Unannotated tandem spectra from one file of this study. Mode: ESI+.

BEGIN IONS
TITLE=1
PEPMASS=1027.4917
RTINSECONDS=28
1004.628 73
766.488 72
739.451 64
617.378 76
547.332 62
546.345 79
485.300 100
458.295 70
441.267 60
END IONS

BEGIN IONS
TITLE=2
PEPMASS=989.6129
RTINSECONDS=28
916.568 78
811.503 62
810.497 72
766.477 68
705.426 54
652.406 91
612.139 47
590.378 65
546.343 71
529.326 76
503.313 67
502.321 64
459.283 100
441.272 77
415.255 72
414.268 65
END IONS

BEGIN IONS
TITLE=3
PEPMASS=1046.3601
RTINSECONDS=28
898.547 90
696.432 64
634.413 100
END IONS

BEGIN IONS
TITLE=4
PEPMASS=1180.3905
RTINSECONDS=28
1162.718 76
1092.697 85
1030.652 100
768.954 77
722.458 89
535.002 73
502.319 73
485.292 60
441.271 90
418.862 55
414.273 62
408.044 55
END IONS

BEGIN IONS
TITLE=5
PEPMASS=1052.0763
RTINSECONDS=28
515.340 92
485.313 90
472.777 100
END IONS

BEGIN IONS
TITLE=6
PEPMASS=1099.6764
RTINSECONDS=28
1092.672 52
1031.645 55
1004.617 51
987.600 48
943.584 48
942.586 35
898.559 40
872.548 51
854.542 38
810.511 37
767.479 35
678.427 34
634.410 38
571.331 34
547.341 39
546.353 34
529.325 51
503.311 36
485.297 100
458.299 40
441.271 51
414.271 56
END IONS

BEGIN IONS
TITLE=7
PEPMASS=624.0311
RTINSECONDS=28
591.355 29
548.338 34
547.330 48
526.772 29
503.309 40
494.721 21
485.297 32
483.279 26
460.288 24
459.281 100
441.270 24
415.256 84
END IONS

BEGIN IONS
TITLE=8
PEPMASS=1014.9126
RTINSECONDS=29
1004.623 66
774.418 64
766.484 56
591.374 97
546.355 83
486.310 61
459.287 100
458.293 65
END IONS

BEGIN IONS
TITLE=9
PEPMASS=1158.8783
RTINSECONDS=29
1119.692 97
1030.641 100
1004.625 87
967.475 86
781.448 90
678.425 91
641.647 68
618.374 67
617.369 94
608.376 70
529.324 72
502.322 68
459.283 72
414.270 71
END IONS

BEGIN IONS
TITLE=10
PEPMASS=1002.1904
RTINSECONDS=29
898.554 90
882.558 76
855.530 63
854.535 85
810.508 72
656.209 47
634.403 79
612.888 66
546.354 74
529.322 70
503.309 73
485.296 89
459.286 77
458.300 100
441.270 68
415.256 67
414.271 75
402.452 49
END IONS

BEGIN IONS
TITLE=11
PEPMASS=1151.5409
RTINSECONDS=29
963.246 86
960.583 85
774.679 83
619.390 88
415.092 58
414.267 100
END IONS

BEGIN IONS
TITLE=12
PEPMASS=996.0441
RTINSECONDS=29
960.243 67
898.565 70
767.484 66
558.943 52
529.320 49
503.307 68
496.807 61
459.282 100
441.271 83
415.254 100
END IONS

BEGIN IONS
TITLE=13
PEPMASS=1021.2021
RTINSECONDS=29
1021.192 100
678.438 63
636.405 74
617.388 73
525.278 65
485.301 59
485.059 58
441.272 85
END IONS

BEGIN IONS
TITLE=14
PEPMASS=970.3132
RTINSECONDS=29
960.599 25
942.587 28
898.560 25
811.504 22
810.510 24
723.446 20
678.434 23
652.415 23
634.409 25
591.370 24
546.353 24
531.340 21
529.320 19
485.300 30
483.277 23
459.281 28
441.270 100
415.254 20
414.271 25
END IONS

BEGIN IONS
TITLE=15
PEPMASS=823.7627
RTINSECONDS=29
811.502 94
784.491 82
740.460 86
723.459 63
635.383 75
520.333 62
503.312 77
485.296 75
476.306 49
459.283 66
458.300 52
441.270 100
415.255 97
END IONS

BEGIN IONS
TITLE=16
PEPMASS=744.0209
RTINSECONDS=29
739.469 58
679.419 63
652.428 55
635.393 59
573.352 46
548.752 100
512.853 41
459.803 50
459.283 65
415.257 47
413.046 42
END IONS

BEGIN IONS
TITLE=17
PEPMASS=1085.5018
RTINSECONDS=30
1031.642 34
1030.625 38
1004.616 34
987.613 36
916.578 100
855.526 38
810.506 33
678.429 47
635.383 38
617.378 35
591.367 32
590.370 32
573.350 35
546.352 52
529.323 45
503.307 42
502.323 34
485.298 87
459.287 37
458.294 51
441.271 54
414.274 43
END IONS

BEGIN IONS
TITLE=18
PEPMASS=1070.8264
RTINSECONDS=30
1030.638 46
986.627 35
943.582 36
942.595 37
899.550 44
856.531 34
855.528 31
854.520 37
837.501 34
828.518 46
812.509 33
767.474 30
634.403 35
617.377 41
590.377 47
546.350 33
529.324 44
503.311 36
459.284 36
441.270 100
415.256 34
414.270 39
END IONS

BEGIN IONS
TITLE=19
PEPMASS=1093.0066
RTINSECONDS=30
1048.649 31
986.610 47
943.592 36
942.584 35
899.553 44
854.538 38
828.513 44
811.503 32
810.510 27
679.416 29
591.366 32
590.379 27
573.349 27
547.338 27
546.354 28
529.324 33
503.321 33
502.326 31
485.296 45
459.283 31
441.272 100
415.254 48
END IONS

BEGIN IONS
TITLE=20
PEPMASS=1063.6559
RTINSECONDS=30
1048.656 100
943.589 32
916.563 33
854.532 38
779.302 30
705.423 35
696.447 32
678.429 34
634.400 38
591.358 31
590.377 38
587.594 25
573.352 48
546.349 41
520.327 28
503.310 40
485.296 41
459.285 31
458.296 31
441.271 51
415.253 29
414.270 42
END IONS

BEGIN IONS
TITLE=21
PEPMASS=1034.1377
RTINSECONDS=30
1030.636 46
987.606 42
986.612 41
943.574 36
916.571 36
899.564 30
828.509 33
723.443 35
722.457 34
705.427 35
678.429 36
590.378 37
573.355 34
547.338 33
529.326 43
503.309 48
487.314 34
485.298 33
459.281 50
441.270 100
415.255 35
414.271 41
END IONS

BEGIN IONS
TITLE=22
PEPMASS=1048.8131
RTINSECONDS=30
1004.625 94
987.602 100
986.602 97
943.576 78
899.541 82
882.554 65
854.546 81
811.510 76
766.477 67
722.462 77
705.429 78
678.429 85
661.402 100
634.403 71
574.353 80
542.733 68
529.320 70
503.314 82
502.319 64
485.300 95
459.280 78
441.274 91
END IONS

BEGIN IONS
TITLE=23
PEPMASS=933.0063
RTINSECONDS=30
855.521 41
811.510 39
749.453 34
723.439 33
652.408 30
617.379 33
591.366 47
547.338 39
546.347 39
541.263 25
520.325 27
476.309 32
463.280 25
459.284 26
458.294 25
442.275 37
441.272 100
415.257 43
END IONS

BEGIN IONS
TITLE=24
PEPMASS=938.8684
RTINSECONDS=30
872.544 93
870.535 71
855.514 91
828.520 64
811.496 67
784.494 88
767.467 69
722.458 70
679.419 57
634.406 93
617.377 58
591.364 75
573.352 86
547.335 54
529.328 60
503.310 75
485.299 70
476.410 52
459.284 100
441.273 98
415.255 80
414.271 78
END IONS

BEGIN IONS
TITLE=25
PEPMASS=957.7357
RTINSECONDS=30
899.553 36
855.522 40
828.516 32
826.769 41
679.427 32
635.390 38
590.374 36
573.350 40
529.327 43
502.322 42
485.296 32
479.980 26
468.907 26
459.283 34
458.300 28
441.271 100
415.255 31
414.272 33
END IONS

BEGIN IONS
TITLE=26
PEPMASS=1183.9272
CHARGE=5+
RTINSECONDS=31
5812.888 100
3619.983 79
2957.701 86
1943.727 73
824.248 65
763.589 58
607.715 58
441.270 73
408.733 61
END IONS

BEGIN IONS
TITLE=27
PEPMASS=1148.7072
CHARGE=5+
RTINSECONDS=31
2784.406 84
2700.774 72
1584.700 67
1458.417 76
1162.718 73
469.283 51
397.247 100
END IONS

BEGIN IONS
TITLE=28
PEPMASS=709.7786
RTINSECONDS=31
679.418 90
635.390 54
547.341 65
546.517 58
459.286 100
415.255 66
END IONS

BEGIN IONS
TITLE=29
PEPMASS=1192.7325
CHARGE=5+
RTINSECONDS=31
3887.628 100
2082.226 84
2017.386 84
1936.590 95
1325.130 71
946.403 79
928.598 63
872.551 86
675.179 72
451.320 65
441.271 69
END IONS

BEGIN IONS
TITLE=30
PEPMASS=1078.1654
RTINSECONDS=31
1075.666 47
1074.670 49
1030.626 94
987.585 45
898.558 33
873.562 35
810.510 36
767.474 45
766.496 27
749.449 33
696.446 32
661.402 53
573.350 32
503.316 27
485.299 46
441.273 100
414.270 32
END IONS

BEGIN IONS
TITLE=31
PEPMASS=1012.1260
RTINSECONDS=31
972.605 72
943.584 73
815.970 92
766.485 82
564.365 72
503.317 79
485.300 67
473.304 66
451.699 56
441.272 72
415.256 100
414.269 74
END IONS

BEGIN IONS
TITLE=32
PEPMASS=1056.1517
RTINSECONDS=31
1030.647 100
986.604 76
902.361 67
899.306 64
898.556 85
810.520 75
766.492 87
722.459 81
705.169 79
502.327 70
485.295 78
441.270 74
428.082 59
415.255 82
END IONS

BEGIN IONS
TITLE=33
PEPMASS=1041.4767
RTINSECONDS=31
1031.630 58
854.535 71
696.440 68
502.323 57
485.297 70
458.295 84
441.269 100
END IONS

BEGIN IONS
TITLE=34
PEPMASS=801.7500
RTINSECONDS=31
784.502 67
696.430 73
660.427 83
652.418 63
613.889 70
591.356 61
545.864 54
531.070 61
503.228 52
415.254 100
END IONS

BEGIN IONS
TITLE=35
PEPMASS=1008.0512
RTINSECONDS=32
855.030 100
837.032 100
547.321 91
END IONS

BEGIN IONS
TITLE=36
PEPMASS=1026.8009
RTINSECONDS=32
1004.607 65
986.601 68
916.577 54
898.558 66
608.391 53
591.365 67
544.044 51
509.051 56
441.270 100
END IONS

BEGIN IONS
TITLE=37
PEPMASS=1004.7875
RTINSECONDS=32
924.726 84
899.558 76
622.572 67
415.257 100
414.272 74
END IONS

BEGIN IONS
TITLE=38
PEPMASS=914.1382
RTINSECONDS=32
899.559 74
872.542 69
591.373 75
578.067 46
534.377 60
529.324 71
503.310 77
502.321 54
485.298 74
441.272 93
415.256 100
410.257 49
END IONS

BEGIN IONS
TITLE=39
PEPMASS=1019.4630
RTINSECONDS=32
986.604 90
865.071 75
851.970 73
722.453 74
721.548 68
459.285 100
415.259 67
END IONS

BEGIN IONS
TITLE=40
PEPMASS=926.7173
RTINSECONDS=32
841.231 85
766.479 84
576.618 75
503.308 100
417.749 78
END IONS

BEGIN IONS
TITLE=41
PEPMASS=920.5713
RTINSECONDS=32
729.110 67
511.868 57
459.285 48
441.270 100
415.251 53
END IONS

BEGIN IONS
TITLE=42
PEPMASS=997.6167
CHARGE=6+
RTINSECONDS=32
5685.853 93
4888.654 100
2630.129 95
1923.335 78
1710.009 79
693.845 58
441.271 66
END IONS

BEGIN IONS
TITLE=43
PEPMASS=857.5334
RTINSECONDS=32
734.478 89
723.440 79
635.396 100
591.794 67
494.816 56
445.006 60
END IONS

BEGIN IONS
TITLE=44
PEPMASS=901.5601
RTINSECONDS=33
557.558 87
541.958 79
441.272 100
END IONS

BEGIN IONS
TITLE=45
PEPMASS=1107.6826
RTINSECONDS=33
844.482 98
739.519 100
655.861 84
501.471 74
455.967 79
END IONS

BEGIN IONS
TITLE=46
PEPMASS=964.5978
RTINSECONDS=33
809.727 84
709.623 89
661.406 93
543.760 100
454.472 76
END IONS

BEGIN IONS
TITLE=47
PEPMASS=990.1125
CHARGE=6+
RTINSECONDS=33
3445.039 59
1764.827 46
1383.872 100
1342.935 43
1106.227 51
747.905 44
722.460 49
END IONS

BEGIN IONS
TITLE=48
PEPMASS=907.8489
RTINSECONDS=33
842.018 97
619.495 94
613.822 83
536.273 100
525.452 91
END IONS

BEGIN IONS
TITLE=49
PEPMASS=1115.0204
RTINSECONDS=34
705.747 100
473.566 94
END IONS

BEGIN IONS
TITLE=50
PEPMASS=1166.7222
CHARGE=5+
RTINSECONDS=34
1257.095 100
465.425 79
END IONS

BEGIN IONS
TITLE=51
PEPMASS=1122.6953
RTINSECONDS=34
541.925 100
525.871 83
411.365 90
END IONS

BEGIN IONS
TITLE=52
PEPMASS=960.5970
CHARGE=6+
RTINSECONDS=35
2574.028 93
2531.213 91
1233.918 86
1205.622 100
1013.763 93
933.502 77
650.998 72
525.898 65
521.829 69
END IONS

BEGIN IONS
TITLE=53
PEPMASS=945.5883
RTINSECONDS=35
695.566 94
564.138 100
END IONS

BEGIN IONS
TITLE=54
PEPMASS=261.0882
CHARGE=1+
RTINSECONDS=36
261.089 100
220.019 5
199.978 2
150.014 6
135.003 7
134.019 3
105.110 2
104.107 6
82.945 13
80.948 2
END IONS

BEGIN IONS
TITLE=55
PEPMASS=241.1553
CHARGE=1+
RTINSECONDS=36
241.155 100
58.065 1
END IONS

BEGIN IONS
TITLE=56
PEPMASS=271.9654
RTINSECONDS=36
271.965 17
214.006 100
END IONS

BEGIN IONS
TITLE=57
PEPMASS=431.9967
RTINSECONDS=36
374.037 100
227.955 18
226.952 16
160.035 3
159.967 7
158.964 16
91.980 2
90.977 10
END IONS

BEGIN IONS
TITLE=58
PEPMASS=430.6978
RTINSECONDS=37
226.952 100
158.964 65
90.977 37
END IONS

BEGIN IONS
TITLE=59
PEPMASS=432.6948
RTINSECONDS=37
375.039 32
374.038 100
365.068 4
328.853 12
296.024 14
280.092 65
258.109 3
228.956 26
228.038 21
227.955 16
226.952 35
221.019 15
198.973 5
176.040 3
168.963 5
160.968 4
159.968 5
158.964 36
133.086 4
112.896 5
104.107 19
90.977 26
END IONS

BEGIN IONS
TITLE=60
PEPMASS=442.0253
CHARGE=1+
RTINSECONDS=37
396.020 3
374.037 100
END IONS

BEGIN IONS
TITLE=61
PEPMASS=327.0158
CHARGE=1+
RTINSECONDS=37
191.041 100
122.925 24
106.951 4
END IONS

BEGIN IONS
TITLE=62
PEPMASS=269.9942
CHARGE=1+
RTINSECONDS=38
252.084 8
202.886 6
170.043 6
164.931 8
134.019 100
END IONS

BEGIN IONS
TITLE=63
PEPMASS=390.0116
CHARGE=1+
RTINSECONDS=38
390.011 100
322.845 3
313.918 3
292.076 3
254.900 9
245.962 2
206.056 5
186.998 2
104.107 4
END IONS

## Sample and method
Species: Homo sapiens
Mass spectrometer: Thermo Q Exactive Orbitrap
Study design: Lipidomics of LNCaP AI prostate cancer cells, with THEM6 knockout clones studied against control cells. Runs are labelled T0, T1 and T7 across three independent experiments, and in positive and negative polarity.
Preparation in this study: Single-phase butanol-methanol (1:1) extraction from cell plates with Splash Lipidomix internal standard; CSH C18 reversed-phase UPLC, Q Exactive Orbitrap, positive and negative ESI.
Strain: LNCaP AI
Material: LNCaP AI cells
Extract: butanol-methanol (1:1)
Method: positive polarity, reversed-phase C18
Project: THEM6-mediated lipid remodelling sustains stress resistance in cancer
